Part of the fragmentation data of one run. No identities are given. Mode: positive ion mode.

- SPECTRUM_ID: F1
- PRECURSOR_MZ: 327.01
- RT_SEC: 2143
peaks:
* 68.9488  29
* 98.9851  1000
* 174.9932  496
* 179.0920  37
* 201.8353  34
* 212.8329  41
* 251.0014  246

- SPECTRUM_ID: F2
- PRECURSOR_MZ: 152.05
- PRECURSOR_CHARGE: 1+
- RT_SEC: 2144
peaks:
* 58.0663  127
* 59.0741  160
* 93.9466  13
* 152.0479  1000

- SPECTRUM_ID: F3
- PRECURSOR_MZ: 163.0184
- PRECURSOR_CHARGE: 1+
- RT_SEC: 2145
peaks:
* 70.0170  55
* 105.0341  417
* 121.0087  102
* 139.0187  104
* 159.1828  58
* 163.0190  1000

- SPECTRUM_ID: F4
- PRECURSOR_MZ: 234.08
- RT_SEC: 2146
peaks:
* 112.0741  135
* 128.9543  407
* 144.9938  803
* 149.0609  93
* 205.1241  73
* 212.8472  66
* 234.0772  1000

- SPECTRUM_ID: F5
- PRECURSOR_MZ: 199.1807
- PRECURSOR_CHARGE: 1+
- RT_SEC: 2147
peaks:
* 55.0554  31
* 68.9612  22
* 69.0709  267
* 74.0974  1000
* 83.0862  34
* 95.0612  35
* 100.0765  318
* 111.1175  316
* 111.9416  25
* 124.9097  27
* 154.1351  43
* 157.9756  32
* 175.9860  168
* 199.1813  765

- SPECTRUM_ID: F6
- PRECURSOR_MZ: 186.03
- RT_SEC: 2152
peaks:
* 79.9469  20
* 88.0224  361
* 105.0488  25
* 130.9392  27
* 139.0189  28
* 163.0187  1000
* 181.0294  858

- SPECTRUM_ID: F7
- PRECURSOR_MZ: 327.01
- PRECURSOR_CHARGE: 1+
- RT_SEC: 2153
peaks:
* 98.9850  1000
* 111.9022  32
* 174.9925  413
* 251.0008  172

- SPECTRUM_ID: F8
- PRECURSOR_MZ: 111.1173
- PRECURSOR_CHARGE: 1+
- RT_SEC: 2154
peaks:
* 55.0554  308
* 69.0709  1000
* 83.0612  68

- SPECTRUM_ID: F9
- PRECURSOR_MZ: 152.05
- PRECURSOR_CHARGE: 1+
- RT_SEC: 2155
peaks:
* 52.9667  10
* 58.0662  125
* 59.0741  181
* 62.8993  11
* 152.0478  1000

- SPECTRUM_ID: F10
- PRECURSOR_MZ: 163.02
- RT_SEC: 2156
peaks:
* 54.9679  33
* 81.9755  40
* 105.0343  362
* 139.0188  85
* 152.8858  42
* 163.0188  1000

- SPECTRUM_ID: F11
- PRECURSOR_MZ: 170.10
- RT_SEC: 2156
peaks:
* 72.0454  231
* 89.0719  522
* 92.0505  30
* 112.9057  20
* 170.0972  1000

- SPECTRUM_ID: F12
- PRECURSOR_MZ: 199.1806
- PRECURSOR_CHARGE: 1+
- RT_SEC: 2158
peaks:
* 69.0709  305
* 72.0452  29
* 74.0974  1000
* 95.0611  57
* 100.0764  266
* 111.1174  402
* 117.1034  34
* 154.1339  27
* 175.9860  205
* 199.1814  882

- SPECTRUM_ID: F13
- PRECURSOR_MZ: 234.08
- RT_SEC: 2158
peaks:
* 54.9980  69
* 58.0727  66
* 61.0459  65
* 128.9538  441
* 144.9933  929
* 192.0278  80
* 205.1242  98
* 234.0770  1000

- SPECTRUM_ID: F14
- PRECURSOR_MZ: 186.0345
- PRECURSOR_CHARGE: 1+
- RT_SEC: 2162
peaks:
* 83.0866  34
* 88.0224  533
* 130.9396  28
* 142.0689  31
* 163.0188  987
* 181.0294  1000

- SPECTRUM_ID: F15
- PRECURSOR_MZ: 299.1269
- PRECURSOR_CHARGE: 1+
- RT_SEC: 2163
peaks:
* 71.0138  49
* 130.9393  588
* 146.9667  56
* 153.0143  86
* 187.0021  1000
* 243.0651  114
* 262.0705  58

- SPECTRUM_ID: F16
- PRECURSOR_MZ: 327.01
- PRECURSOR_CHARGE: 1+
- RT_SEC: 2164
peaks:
* 53.9982  30
* 87.9811  34
* 98.9850  1000
* 174.9928  448
* 198.8813  38
* 251.0017  152

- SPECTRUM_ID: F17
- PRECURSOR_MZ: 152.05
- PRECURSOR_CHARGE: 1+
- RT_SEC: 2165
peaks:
* 58.0663  146
* 59.0741  161
* 76.0608  13
* 77.0334  10
* 110.0868  12
* 112.9801  15
* 152.0479  1000

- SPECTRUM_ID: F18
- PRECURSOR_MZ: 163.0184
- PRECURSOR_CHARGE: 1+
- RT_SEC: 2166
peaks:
* 52.9732  39
* 105.0347  233
* 121.0082  78
* 139.0184  93
* 163.0187  1000

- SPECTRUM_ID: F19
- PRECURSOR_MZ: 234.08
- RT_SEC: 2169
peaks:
* 88.0228  115
* 112.0740  142
* 128.9542  291
* 144.9938  723
* 234.0775  1000

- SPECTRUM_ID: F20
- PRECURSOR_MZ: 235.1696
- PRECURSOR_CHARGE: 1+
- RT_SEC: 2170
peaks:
* 57.0709  48
* 81.0911  25
* 88.1161  30
* 128.9540  149
* 144.9939  124
* 151.1280  32
* 160.8468  37
* 179.1075  116
* 235.1702  1000

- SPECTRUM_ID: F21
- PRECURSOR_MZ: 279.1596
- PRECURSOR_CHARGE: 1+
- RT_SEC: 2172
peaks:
* 56.4518  32
* 57.0711  138
* 57.1239  27
* 70.7034  32
* 80.5893  32
* 149.0240  1000
* 251.4498  37

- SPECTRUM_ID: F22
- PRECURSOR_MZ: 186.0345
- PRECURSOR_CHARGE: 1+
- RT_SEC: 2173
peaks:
* 83.0864  97
* 88.0225  507
* 88.9702  21
* 121.0082  33
* 139.0189  29
* 163.0187  1000
* 181.0294  966

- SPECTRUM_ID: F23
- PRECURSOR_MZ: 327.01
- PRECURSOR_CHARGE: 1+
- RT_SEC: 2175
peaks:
* 98.9850  1000
* 157.9182  41
* 174.9928  500
* 251.0009  205
* 283.9141  50

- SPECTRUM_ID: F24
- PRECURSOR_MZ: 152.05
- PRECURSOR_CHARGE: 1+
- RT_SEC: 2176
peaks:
* 58.0663  140
* 59.0741  191
* 81.0703  12
* 83.0454  10
* 148.8570  11
* 152.0479  1000

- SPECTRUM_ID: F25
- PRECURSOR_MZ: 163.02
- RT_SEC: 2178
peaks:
* 57.9062  40
* 72.0455  51
* 105.0341  276
* 139.0187  230
* 163.0191  1000

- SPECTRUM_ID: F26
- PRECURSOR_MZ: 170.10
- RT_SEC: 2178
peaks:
* 72.0452  165
* 83.0864  37
* 89.0718  444
* 170.0971  1000

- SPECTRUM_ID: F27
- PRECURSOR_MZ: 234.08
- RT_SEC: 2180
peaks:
* 84.8752  65
* 112.0743  285
* 114.9875  64
* 127.8742  69
* 128.9540  501
* 144.9937  735
* 148.8585  71
* 172.9951  91
* 234.0766  1000

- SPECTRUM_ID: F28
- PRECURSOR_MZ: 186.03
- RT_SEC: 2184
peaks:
* 55.9692  24
* 70.0316  29
* 83.0865  63
* 88.0226  496
* 121.0083  46
* 130.9395  53
* 139.0186  42
* 163.0189  1000
* 181.0293  897
* 182.0331  31

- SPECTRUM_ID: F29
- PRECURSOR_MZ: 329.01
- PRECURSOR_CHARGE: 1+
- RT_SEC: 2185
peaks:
* 71.0542  32
* 94.0956  29
* 98.9850  1000
* 118.0409  30
* 174.9929  276
* 176.9899  143
* 246.9475  37
* 252.9979  65

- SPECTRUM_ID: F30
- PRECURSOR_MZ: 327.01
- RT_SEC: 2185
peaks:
* 98.9850  1000
* 157.1284  40
* 174.9928  490
* 251.0012  214

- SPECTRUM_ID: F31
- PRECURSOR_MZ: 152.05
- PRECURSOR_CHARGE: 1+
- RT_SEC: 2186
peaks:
* 58.0663  153
* 59.0741  166
* 136.8215  12
* 152.0479  1000

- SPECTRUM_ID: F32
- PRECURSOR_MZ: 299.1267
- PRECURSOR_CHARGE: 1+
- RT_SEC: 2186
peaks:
* 57.0710  62
* 114.1207  48
* 130.9390  429
* 153.0143  56
* 187.0018  1000
* 243.0650  177

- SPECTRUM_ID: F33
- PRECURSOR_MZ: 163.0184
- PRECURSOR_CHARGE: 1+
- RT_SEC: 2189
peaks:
* 68.0412  50
* 105.0343  249
* 121.0080  60
* 129.0229  39
* 130.0747  38
* 139.0190  68
* 158.9692  55
* 163.0188  1000

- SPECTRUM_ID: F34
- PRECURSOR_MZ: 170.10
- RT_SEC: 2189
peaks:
* 72.0454  223
* 83.0866  46
* 89.0720  535
* 92.0502  36
* 170.0970  1000

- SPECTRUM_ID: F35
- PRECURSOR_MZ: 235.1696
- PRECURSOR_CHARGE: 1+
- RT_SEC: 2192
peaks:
* 128.9542  124
* 179.1072  72
* 212.8403  38
* 235.1703  1000

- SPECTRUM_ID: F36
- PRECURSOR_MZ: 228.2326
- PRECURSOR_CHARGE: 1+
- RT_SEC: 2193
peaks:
* 55.0554  75
* 59.0391  47
* 83.0865  144
* 101.0602  61
* 128.9545  66
* 129.0556  128
* 191.0691  62
* 228.2334  1000

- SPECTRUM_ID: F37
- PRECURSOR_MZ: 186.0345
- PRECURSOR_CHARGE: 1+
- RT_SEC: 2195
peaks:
* 61.9554  27
* 83.0866  82
* 88.0224  547
* 106.9230  33
* 141.8813  34
* 163.0187  979
* 167.1631  33
* 181.0294  1000

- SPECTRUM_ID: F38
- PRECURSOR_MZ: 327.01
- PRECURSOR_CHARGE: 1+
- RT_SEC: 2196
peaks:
* 76.0517  33
* 86.0893  37
* 98.9850  1000
* 174.9933  401
* 251.0015  88

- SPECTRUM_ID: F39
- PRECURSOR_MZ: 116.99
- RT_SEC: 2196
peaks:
* 56.9659  144
* 58.0663  578
* 59.0503  159
* 59.0740  631
* 70.0663  714
* 71.9529  96
* 72.0455  143
* 88.0766  939
* 98.9762  720
* 116.9867  1000

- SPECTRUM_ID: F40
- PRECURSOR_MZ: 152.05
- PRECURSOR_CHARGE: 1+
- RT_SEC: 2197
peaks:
* 58.0663  140
* 59.0740  184
* 107.0126  12
* 152.0479  1000

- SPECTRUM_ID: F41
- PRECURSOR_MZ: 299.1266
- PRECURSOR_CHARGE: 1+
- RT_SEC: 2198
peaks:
* 57.0710  43
* 130.9394  484
* 187.0018  1000
* 217.8304  42
* 243.0668  160

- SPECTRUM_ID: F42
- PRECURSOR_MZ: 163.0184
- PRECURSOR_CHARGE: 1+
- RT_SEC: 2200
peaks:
* 56.9437  31
* 57.0038  34
* 90.0937  36
* 105.0344  206
* 121.0082  55
* 139.0182  48
* 163.0189  1000

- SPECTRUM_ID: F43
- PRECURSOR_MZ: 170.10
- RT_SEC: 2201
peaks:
* 72.0453  239
* 89.0719  546
* 115.0455  26
* 170.0970  1000

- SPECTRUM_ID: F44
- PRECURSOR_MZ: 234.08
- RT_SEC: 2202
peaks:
* 85.8768  69
* 87.0353  88
* 88.0225  76
* 90.1090  82
* 112.0742  95
* 128.9541  362
* 144.9932  862
* 234.0769  1000

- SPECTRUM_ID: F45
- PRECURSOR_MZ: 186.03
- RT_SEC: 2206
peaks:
* 83.0865  68
* 88.0224  649
* 130.9394  51
* 144.0655  41
* 163.0186  913
* 181.0293  1000
* 182.0321  46

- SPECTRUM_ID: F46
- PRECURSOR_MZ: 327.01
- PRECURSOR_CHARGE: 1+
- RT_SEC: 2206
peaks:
* 89.9895  35
* 98.9850  1000
* 100.0677  42
* 174.9930  405
* 210.1542  43
* 212.8393  62
* 251.0013  146

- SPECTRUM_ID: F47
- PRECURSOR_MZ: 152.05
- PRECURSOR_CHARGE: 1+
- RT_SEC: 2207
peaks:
* 52.0202  10
* 58.0663  115
* 59.0741  176
* 93.0711  18
* 152.0479  1000

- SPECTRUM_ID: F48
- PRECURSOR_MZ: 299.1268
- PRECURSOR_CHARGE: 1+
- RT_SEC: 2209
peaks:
* 57.0709  43
* 73.8893  43
* 130.9390  409
* 153.0143  73
* 187.0019  1000
* 243.0651  107
* 281.2316  48

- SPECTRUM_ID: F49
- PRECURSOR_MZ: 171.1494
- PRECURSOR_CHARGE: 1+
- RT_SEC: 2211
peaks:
* 72.0454  273
* 83.0865  28
* 89.0719  574
* 114.9617  19
* 171.1498  1000

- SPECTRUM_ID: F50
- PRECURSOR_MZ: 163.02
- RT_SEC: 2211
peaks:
* 72.0760  42
* 90.9495  41
* 96.8989  38
* 105.0344  307
* 121.0081  60
* 139.0189  178
* 163.0188  1000

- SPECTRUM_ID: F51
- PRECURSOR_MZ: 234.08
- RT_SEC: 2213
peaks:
* 88.0219  107
* 112.0740  128
* 128.9542  202
* 144.9935  737
* 179.1077  129
* 186.8745  106
* 234.0771  1000

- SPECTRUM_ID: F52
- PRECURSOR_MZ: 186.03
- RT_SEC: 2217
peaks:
* 53.0240  29
* 83.0865  84
* 88.0224  765
* 163.0187  969
* 181.0295  1000

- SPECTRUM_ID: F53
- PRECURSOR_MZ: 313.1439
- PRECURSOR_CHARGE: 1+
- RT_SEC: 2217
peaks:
* 87.9872  65
* 91.0552  1000
* 104.9617  65
* 149.0239  338

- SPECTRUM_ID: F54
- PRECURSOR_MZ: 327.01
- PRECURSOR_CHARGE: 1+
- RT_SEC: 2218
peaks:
* 98.9849  1000
* 174.9928  420
* 179.8291  40
* 213.2378  41
* 251.0001  174
* 324.8882  39

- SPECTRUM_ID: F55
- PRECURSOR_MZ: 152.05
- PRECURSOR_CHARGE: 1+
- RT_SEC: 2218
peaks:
* 58.0663  110
* 59.0741  156
* 80.1045  11
* 142.8950  14
* 152.0479  1000

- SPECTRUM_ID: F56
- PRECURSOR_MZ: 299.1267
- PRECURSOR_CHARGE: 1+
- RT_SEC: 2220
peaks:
* 57.0711  43
* 66.9820  43
* 94.0880  51
* 130.9389  484
* 153.0142  78
* 187.0019  1000
* 198.0606  51
* 242.2551  60
* 243.0644  102

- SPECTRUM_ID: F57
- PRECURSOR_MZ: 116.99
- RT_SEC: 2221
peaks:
* 56.9660  307
* 58.0663  379
* 59.0503  122
* 59.0740  461
* 70.0663  514
* 71.9529  82
* 73.0145  76
* 88.0768  1000
* 98.9763  720
* 116.9866  857

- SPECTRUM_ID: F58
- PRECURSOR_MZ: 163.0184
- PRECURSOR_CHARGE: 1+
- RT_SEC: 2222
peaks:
* 105.0342  188
* 121.0078  48
* 139.0188  96
* 158.1908  39
* 163.0190  1000

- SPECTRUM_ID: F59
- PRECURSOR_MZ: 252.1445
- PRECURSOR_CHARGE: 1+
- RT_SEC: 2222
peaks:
* 59.0500  37
* 98.9850  442
* 104.1078  448
* 132.1030  41
* 252.1450  1000

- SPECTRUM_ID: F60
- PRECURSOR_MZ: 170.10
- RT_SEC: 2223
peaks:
* 72.0455  205
* 89.0719  483
* 114.9622  43
* 170.0969  1000

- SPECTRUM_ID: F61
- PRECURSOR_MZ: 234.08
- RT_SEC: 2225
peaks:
* 51.9015  63
* 112.0740  117
* 128.9541  359
* 144.9932  719
* 148.9813  75
* 179.1082  85
* 234.0767  1000

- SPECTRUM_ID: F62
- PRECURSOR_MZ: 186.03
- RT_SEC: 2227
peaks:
* 83.0865  126
* 83.9846  57
* 88.0224  941
* 130.9391  88
* 163.0185  1000
* 176.8934  61
* 181.0293  985

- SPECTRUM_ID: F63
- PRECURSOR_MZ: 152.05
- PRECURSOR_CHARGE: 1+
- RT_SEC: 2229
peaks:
* 58.0663  110
* 59.0741  186
* 152.0478  1000

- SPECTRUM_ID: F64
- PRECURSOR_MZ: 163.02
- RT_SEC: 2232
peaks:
* 105.0343  232
* 121.0087  63
* 139.0183  56
* 163.0188  1000

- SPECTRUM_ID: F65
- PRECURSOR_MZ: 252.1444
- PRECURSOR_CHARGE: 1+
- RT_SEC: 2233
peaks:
* 54.9392  29
* 98.9850  458
* 103.0404  29
* 104.1078  369
* 132.1023  47
* 136.1519  33
* 165.0049  31
* 249.8267  33
* 252.1448  1000

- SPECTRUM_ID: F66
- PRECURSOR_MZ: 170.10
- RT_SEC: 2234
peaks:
* 72.0454  180
* 83.0867  46
* 89.0718  388
* 92.0506  21
* 170.0969  1000

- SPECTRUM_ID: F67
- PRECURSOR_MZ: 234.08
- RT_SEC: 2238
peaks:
* 112.0743  86
* 127.1048  76
* 128.9543  312
* 144.9937  621
* 179.1074  112
* 234.0778  1000

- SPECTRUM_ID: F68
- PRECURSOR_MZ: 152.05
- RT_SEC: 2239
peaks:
* 58.0663  155
* 59.0741  218
* 152.0478  1000

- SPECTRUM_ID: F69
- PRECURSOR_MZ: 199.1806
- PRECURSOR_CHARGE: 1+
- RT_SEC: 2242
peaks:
* 52.0269  25
* 58.9423  26
* 69.0709  282
* 74.0974  1000
* 95.0611  38
* 100.0767  258
* 111.1176  375
* 143.0831  26
* 199.1818  743

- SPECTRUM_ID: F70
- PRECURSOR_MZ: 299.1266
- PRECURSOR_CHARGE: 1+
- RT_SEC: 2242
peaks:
* 51.0308  41
* 57.0710  63
* 84.0932  51
* 109.0720  46
* 130.9391  483
* 187.0016  1000
* 242.9391  62
* 243.0641  105

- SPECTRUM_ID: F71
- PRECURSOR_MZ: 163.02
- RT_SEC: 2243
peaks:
* 72.0457  38
* 105.0343  232
* 121.0081  58
* 139.0187  169
* 143.9571  42
* 163.0188  1000

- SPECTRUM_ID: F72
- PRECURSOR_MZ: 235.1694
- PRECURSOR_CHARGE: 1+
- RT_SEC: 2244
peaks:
* 57.0710  46
* 128.9541  115
* 136.1444  28
* 172.0452  26
* 179.1074  105
* 235.1701  1000

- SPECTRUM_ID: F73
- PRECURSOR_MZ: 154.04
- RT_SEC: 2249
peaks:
* 58.0662  384
* 59.0740  442
* 73.9168  251
* 109.1016  289
* 149.9721  1000

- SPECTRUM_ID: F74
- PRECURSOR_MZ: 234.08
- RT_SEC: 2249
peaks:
* 112.0740  441
* 128.9539  391
* 144.9940  982
* 182.9322  132
* 234.0776  1000

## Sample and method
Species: Nocardioides_sp
Acquired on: Q Exactive
Preparation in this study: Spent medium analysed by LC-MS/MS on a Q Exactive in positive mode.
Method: Q Exactive, positive mode, LC-MS/MS
Material: spent medium
Treatment: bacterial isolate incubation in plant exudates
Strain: URHA0020
Project: Avena isolates exudates uptake
Keywords: Avena, isolates, exudates, uptake
